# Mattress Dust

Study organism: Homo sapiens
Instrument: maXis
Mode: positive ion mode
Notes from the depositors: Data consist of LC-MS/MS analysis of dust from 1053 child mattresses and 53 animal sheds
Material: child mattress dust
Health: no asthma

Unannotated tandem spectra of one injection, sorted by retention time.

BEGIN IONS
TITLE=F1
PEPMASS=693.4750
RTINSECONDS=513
693.4732 100
END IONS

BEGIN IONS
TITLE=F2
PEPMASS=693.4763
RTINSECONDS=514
693.4752 100
END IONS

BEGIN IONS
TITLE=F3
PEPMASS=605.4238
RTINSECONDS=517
133.0891 1
605.4236 100
END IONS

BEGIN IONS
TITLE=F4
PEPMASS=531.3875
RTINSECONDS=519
283.2581 4
531.3833 100
END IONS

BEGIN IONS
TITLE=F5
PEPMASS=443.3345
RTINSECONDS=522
309.2783 21
310.2793 7
323.2932 25
324.2961 8
325.3113 7
443.3352 100
END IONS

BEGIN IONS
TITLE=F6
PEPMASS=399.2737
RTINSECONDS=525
283.2609 5
309.2755 11
310.2903 6
341.2662 7
399.2741 100
END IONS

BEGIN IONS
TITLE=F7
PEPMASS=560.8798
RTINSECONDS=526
133.0865 52
144.0756 100
166.0892 89
177.1116 73
188.1072 62
333.1933 77
END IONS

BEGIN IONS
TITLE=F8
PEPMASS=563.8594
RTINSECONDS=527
133.0846 8
188.0958 8
561.3950 20
563.8605 100
END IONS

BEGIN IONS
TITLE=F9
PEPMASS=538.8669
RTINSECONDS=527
133.0852 86
144.0783 100
155.0992 43
166.0909 81
175.1002 38
177.1111 67
188.1070 31
289.1623 59
333.1913 44
375.1967 31
377.2127 50
END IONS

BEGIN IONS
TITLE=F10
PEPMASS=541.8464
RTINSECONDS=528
133.0861 15
283.2577 6
377.2166 10
541.8464 100
END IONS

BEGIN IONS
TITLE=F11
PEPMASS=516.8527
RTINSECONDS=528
133.0865 100
144.0744 74
177.1131 71
188.1013 26
289.1591 33
331.1762 25
333.1899 40
375.2188 25
377.2138 39
END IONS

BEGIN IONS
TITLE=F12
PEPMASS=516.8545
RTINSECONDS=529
124.0807 33
133.0853 52
144.0749 100
166.0878 51
177.1107 69
178.1156 31
188.1033 69
221.1377 50
222.1368 32
265.1616 36
333.1906 80
377.2137 42
443.2898 30
463.2400 41
END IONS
